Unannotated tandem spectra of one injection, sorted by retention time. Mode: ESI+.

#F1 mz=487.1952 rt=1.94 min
487.202; 85
480.344; 100
480.309; 60
462.297; 18
353.129; 8
339.289; 55
308.298; 7
240.100; 4
219.053; 14
184.074; 5

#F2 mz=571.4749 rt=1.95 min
554.436; 23
532.336; 31
512.283; 11
473.265; 48
372.232; 100
371.228; 82
327.290; 6
221.138; 5
178.115; 7
177.112; 19
134.089; 8
133.086; 33
89.060; 15

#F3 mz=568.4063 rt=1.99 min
568.409; 9
531.386; 21
510.356; 100
492.345; 5
184.073; 11

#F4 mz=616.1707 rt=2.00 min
616.177; 100
575.412; 86
557.163; 10

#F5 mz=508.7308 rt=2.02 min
491.283; 6
336.327; 100
336.288; 8
336.197; 11
327.207; 6
319.293; 79
301.288; 31
294.282; 6
184.072; 54
151.111; 4
147.132; 5
125.001; 13
104.107; 30
86.100; 9

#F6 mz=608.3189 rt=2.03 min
608.321; 100
548.368; 65
548.307; 25
531.271; 5
530.358; 7
492.274; 7
489.232; 10
463.209; 3
451.215; 3
184.072; 13
104.107; 3

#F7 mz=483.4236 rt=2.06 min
466.381; 49
352.322; 6
335.294; 4
284.179; 93
283.175; 100
178.114; 7
177.111; 13
134.088; 9
133.085; 30
89.061; 17

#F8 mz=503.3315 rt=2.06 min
503.333; 100
483.408; 30
483.364; 3
466.382; 6
447.192; 2
313.119; 2
284.177; 10
283.173; 11
177.111; 1
133.085; 1

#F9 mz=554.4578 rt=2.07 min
554.462; 75
513.205; 6
509.183; 14
503.334; 100
496.339; 27
483.408; 5
451.221; 11
327.201; 11

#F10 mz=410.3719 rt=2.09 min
410.370; 100
369.205; 12
115.073; 11
101.061; 11
59.071; 13
59.062; 84

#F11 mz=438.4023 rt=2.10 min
421.353; 41
239.149; 100
177.111; 6
133.085; 26
89.060; 14

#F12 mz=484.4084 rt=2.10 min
484.409; 100
467.385; 15
443.333; 85
285.180; 29
284.178; 27
283.174; 15
177.111; 4
134.089; 5
133.085; 8
89.060; 7

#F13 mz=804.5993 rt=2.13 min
804.605; 100
787.578; 1
591.357; 12
589.327; 21
177.111; 2
133.085; 3

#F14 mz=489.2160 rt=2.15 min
489.215; 58
487.359; 89
482.404; 4
433.153; 47
377.090; 100
321.027; 43
165.030; 5
147.019; 13

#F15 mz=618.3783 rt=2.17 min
618.378; 100
591.332; 15
569.225; 2
531.274; 3
88.113; 25

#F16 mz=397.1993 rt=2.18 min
397.200; 15
394.352; 40
377.324; 79
377.268; 8
332.216; 11
331.215; 4
314.209; 8
313.206; 5
195.122; 100
177.111; 7
151.099; 5
133.085; 12
119.085; 21

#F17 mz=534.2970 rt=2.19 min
524.370; 9
506.360; 4
433.154; 56
377.090; 10
184.073; 100
124.999; 8

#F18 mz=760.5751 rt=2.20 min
760.577; 100
553.255; 85
547.331; 13
133.085; 4

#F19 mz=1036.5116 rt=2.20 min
1036.509; 41
760.576; 48
553.255; 9
548.354; 7
548.298; 46
547.348; 17
546.351; 6
531.273; 100
397.199; 6

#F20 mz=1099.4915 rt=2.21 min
1099.491; 18
1078.620; 14
569.229; 100
548.358; 11
547.355; 21
546.352; 18
531.274; 16

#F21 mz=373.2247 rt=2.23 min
356.288; 13
355.281; 100
338.275; 24
337.272; 7
331.215; 26
313.203; 20
264.239; 17
263.234; 7
246.229; 12
245.223; 5

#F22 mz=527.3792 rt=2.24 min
527.381; 100
510.186; 8
509.366; 4
508.376; 48
508.243; 3
491.221; 11
435.158; 5
399.306; 16
379.096; 8
378.095; 7
187.080; 6
186.077; 24
185.076; 22
184.072; 38

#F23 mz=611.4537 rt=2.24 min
562.327; 100
551.432; 11
524.374; 9
503.253; 28
331.215; 5
313.205; 5

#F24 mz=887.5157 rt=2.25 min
887.519; 4
716.552; 100
672.525; 9
503.303; 18
399.307; 44

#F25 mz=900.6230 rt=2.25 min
840.539; 8
716.550; 18
546.352; 100
487.278; 6
399.307; 23

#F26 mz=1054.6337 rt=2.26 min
1054.634; 18
546.351; 27
524.371; 100
184.072; 8

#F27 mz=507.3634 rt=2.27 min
507.361; 16
490.220; 100
434.157; 35
433.155; 10
378.095; 43
377.096; 29
350.327; 27
333.298; 39
322.029; 16
321.026; 14
151.095; 51
147.019; 12

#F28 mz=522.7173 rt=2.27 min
507.355; 14
507.247; 14
504.343; 22
490.219; 53
434.155; 27
433.158; 9
378.094; 56
377.088; 26
350.327; 9
333.295; 15
322.033; 12
321.026; 11
184.072; 100
104.107; 18

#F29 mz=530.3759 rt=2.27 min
530.378; 100
523.357; 2
522.353; 23
504.341; 2
490.220; 2
471.304; 24
378.091; 2
347.312; 4
341.304; 13
274.274; 4
184.072; 6
131.008; 1

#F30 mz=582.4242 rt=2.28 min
582.424; 9
546.351; 46
524.371; 100
487.278; 61
341.304; 49
184.073; 41
146.981; 13

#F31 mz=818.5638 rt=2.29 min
818.554; 100
721.503; 48
721.447; 2
649.427; 24
633.453; 13
562.315; 3
506.292; 2

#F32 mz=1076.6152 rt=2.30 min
1076.618; 12
1069.715; 100
546.352; 55
487.277; 6

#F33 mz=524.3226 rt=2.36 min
522.699; 12
506.359; 100
447.287; 8
341.305; 19
258.110; 9
184.960; 6
184.073; 81
166.062; 4
125.000; 11
104.107; 21
86.097; 6

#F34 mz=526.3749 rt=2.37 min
526.376; 100
524.696; 1
508.366; 12
343.311; 1
186.077; 6
185.076; 9
184.073; 23
125.000; 1
105.110; 2
104.107; 5

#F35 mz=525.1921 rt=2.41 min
507.363; 81
506.359; 7
448.289; 4
342.308; 9
258.109; 4
185.076; 39
184.073; 100
125.000; 10
105.111; 9
104.107; 25
86.097; 6

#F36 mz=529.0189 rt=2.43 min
527.378; 100
509.368; 9
186.078; 9
185.077; 8
184.072; 12

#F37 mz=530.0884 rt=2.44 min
528.383; 13
527.378; 100
509.369; 15
471.305; 26
341.306; 7
186.076; 4

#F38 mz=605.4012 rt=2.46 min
605.401; 100
589.426; 92
561.371; 11

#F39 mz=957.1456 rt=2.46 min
605.401; 100
589.426; 21
546.350; 20

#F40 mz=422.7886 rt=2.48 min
359.245; 41
358.233; 16
357.227; 17
341.235; 36
340.219; 24
339.219; 100
300.287; 91
240.096; 24
228.975; 25
224.104; 11
184.072; 87
131.000; 14
112.989; 12
104.108; 11

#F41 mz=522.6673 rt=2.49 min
506.357; 6
504.342; 13
496.418; 100
496.336; 19
479.390; 23
477.226; 7
283.174; 77
184.072; 63
177.111; 6
133.085; 6
104.105; 7

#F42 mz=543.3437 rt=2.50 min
543.343; 100
527.377; 62
526.373; 4
513.806; 5
509.367; 7
506.358; 31
506.290; 7
503.239; 3
477.227; 7
341.303; 10
186.078; 4
185.075; 4
184.072; 7
104.107; 19

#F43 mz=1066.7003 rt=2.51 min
1066.706; 100
806.029; 10
805.526; 75
805.025; 12
543.845; 7
543.343; 21
524.367; 4

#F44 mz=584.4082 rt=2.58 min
220.176; 57
219.173; 100

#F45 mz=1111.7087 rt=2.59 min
1111.704; 10
637.302; 36
581.240; 100
546.351; 47
525.178; 47
469.115; 12
393.084; 17
337.022; 15

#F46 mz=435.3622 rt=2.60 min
391.283; 33
331.038; 10
279.159; 14
239.147; 12
195.123; 29
167.042; 7
167.029; 4
149.021; 100
89.060; 7

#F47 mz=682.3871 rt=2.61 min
637.303; 96
581.241; 100
525.178; 40
469.116; 9
393.083; 13
337.023; 16

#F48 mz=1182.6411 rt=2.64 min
1182.646; 57
1160.662; 12
546.350; 100
524.368; 78

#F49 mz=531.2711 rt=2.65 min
531.274; 100
413.322; 23
411.178; 7
397.200; 9
307.116; 5
263.127; 9
235.147; 3
133.064; 12
119.085; 64

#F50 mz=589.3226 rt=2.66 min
589.328; 31
576.329; 36
553.256; 29
531.273; 100
529.604; 4
411.179; 10
397.199; 15
263.126; 13
119.085; 6
59.062; 13

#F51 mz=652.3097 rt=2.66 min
652.319; 26
637.287; 6
635.292; 47
589.442; 14
589.384; 10
589.338; 25
589.323; 29
576.372; 5
576.332; 43
553.258; 43
531.271; 100
397.203; 9
263.129; 8
184.072; 39

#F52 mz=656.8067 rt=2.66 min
640.313; 26
639.311; 100
638.308; 5
637.304; 29
584.250; 7
583.248; 37
582.244; 9
581.241; 10
527.185; 8

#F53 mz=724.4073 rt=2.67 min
724.408; 100
659.285; 26
88.113; 21

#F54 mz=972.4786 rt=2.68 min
972.482; 24
655.336; 5
654.330; 34
638.311; 19
637.303; 100
581.242; 16

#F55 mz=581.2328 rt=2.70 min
581.240; 100
538.384; 13
525.177; 18
520.373; 1
469.116; 4
393.083; 6
337.022; 8
239.046; 1
184.072; 2
147.115; 1

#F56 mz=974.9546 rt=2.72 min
974.957; 32
675.258; 10
660.288; 6
659.284; 66
654.328; 17
640.310; 5
639.307; 10
638.306; 18
637.302; 100
581.239; 13

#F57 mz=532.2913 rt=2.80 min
412.182; 12
411.178; 5
398.203; 17
397.199; 7
308.120; 5
307.117; 6
264.130; 11
263.126; 12
134.067; 7
133.064; 18
120.088; 40
119.085; 100

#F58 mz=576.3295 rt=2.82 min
576.332; 38
531.274; 100
411.180; 6
397.201; 11
263.127; 11
133.064; 6
119.086; 31

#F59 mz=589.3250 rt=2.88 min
589.326; 100
531.273; 44
411.179; 3
397.202; 4
263.128; 4
119.086; 3
59.062; 44

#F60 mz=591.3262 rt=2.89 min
591.332; 40
589.325; 100
532.278; 11
531.273; 10
119.086; 4
59.062; 10

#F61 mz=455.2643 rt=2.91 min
455.268; 80
414.269; 6
395.247; 25
381.266; 8
357.231; 16
353.236; 7
339.220; 100
321.209; 16

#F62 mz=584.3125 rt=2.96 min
584.312; 99
539.254; 100
538.384; 68
520.373; 5
483.192; 12
231.076; 6
184.072; 8
175.014; 6
159.079; 27

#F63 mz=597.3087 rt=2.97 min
597.307; 100
584.466; 1
584.424; 1
584.311; 25
584.203; 1
562.488; 2
539.296; 1
539.253; 25
537.279; 4
483.189; 5
473.146; 2
455.134; 7
159.078; 3
59.062; 13

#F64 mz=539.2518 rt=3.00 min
539.255; 100
521.385; 6
497.195; 4
483.191; 13
477.256; 9
231.076; 9
185.074; 9
184.072; 35
175.014; 9
159.079; 37
145.064; 3
131.085; 9
107.048; 6
104.105; 5

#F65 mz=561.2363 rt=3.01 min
561.236; 70
556.473; 5
556.441; 12
556.274; 33
539.387; 9
539.254; 100
539.144; 7
483.190; 13
373.099; 17
372.099; 7
357.066; 13
355.063; 5
231.076; 6
159.079; 12

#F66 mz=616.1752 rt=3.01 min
616.174; 100
614.242; 1
561.505; 1
561.399; 1
561.374; 2
561.328; 1
561.237; 11
561.121; 2
557.160; 13
556.440; 1
556.266; 1
539.255; 5
502.307; 1
498.149; 2

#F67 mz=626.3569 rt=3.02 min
626.359; 37
616.174; 100
557.161; 22
88.113; 9

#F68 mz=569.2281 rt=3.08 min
569.228; 90
554.257; 100
553.252; 60
420.186; 6
371.098; 9
355.067; 8
299.056; 4

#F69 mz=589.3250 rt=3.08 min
589.324; 100
569.225; 38
554.257; 26
553.253; 14
59.062; 62

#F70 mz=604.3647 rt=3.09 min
604.359; 17
589.323; 100
587.321; 11
569.228; 27
554.256; 15
553.250; 9
531.268; 8

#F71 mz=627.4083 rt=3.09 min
627.409; 57
604.358; 7
589.325; 27
587.321; 19
569.227; 8
432.391; 5
219.173; 100

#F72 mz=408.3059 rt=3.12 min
408.301; 9
391.282; 42
361.280; 7
345.232; 6
328.083; 6
327.290; 6
279.156; 10
266.175; 7
250.175; 26
236.160; 9
195.121; 4
167.032; 15
150.088; 4
149.022; 100

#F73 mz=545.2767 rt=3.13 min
545.280; 46
520.376; 7
520.340; 100
503.323; 6
503.221; 8
502.327; 8
486.263; 7
455.124; 7
435.169; 83
379.103; 15
229.002; 46
184.072; 23
183.040; 17
165.031; 9

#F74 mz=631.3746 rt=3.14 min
624.445; 46
607.419; 11
431.385; 100
165.090; 25

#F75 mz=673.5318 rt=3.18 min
673.532; 50
389.264; 5
367.280; 17
359.246; 7
341.234; 7
329.241; 100

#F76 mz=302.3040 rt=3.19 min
302.305; 100
285.242; 11
123.113; 21

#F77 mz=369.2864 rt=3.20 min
369.285; 100
359.243; 12
341.235; 14
323.218; 2
323.146; 1

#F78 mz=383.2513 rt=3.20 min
383.253; 65
369.287; 100
359.245; 35
341.234; 44
323.222; 11

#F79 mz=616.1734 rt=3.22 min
616.174; 38
597.399; 19
219.173; 100

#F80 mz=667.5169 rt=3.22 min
667.515; 100
616.348; 15
616.174; 81
607.493; 18
597.401; 16
557.162; 16
383.243; 4
359.244; 11
345.230; 11
341.237; 15
327.219; 11
219.173; 13

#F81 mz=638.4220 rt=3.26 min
638.426; 35
618.328; 100
618.178; 5
602.350; 8
59.062; 14

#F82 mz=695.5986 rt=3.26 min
695.598; 25
638.425; 12
618.331; 9
351.307; 100

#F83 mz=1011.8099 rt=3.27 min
1011.808; 100
946.648; 6
727.535; 10
667.516; 79
602.355; 100

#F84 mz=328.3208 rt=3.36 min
107.967; 18
75.026; 100
62.061; 28
55.054; 26

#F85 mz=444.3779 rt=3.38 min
444.377; 71
431.381; 47
431.325; 6
431.262; 12
431.173; 6
424.342; 7
244.191; 7
175.149; 4
59.062; 100

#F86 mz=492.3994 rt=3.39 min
475.296; 97
444.380; 100
432.242; 24
431.268; 8
431.235; 16
427.304; 11
419.233; 58
399.247; 11
363.171; 60
325.210; 9
307.107; 21
251.044; 18
102.128; 90
101.110; 10

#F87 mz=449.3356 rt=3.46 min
449.336; 54
436.341; 67
391.283; 61
379.366; 5
279.156; 21
167.035; 11
149.021; 48
59.062; 100

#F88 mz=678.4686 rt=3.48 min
678.468; 25
659.293; 100
654.332; 10
637.303; 98
618.181; 12
581.281; 4
581.244; 4
184.071; 6

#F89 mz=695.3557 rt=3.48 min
695.355; 100
682.360; 77
678.467; 8
659.308; 4
659.278; 3
637.333; 31
59.062; 9

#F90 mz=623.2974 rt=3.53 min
623.301; 100
589.324; 7
588.445; 54
588.237; 29
565.244; 29
553.402; 33
509.181; 15
478.391; 6
427.306; 39
399.271; 45
383.316; 32
371.248; 6
227.126; 17
59.062; 14

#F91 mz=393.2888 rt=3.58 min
393.288; 42
383.329; 100
348.321; 10
281.169; 9
280.165; 4
168.035; 6
167.033; 7
151.027; 31
150.025; 56
149.022; 62
114.141; 5
71.085; 9

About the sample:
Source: Mus musculus
Preparation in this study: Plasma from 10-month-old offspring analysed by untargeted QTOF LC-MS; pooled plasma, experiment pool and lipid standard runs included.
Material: plasma
Time: 10 months
Treatment: maternal Western diet plus BPA
Data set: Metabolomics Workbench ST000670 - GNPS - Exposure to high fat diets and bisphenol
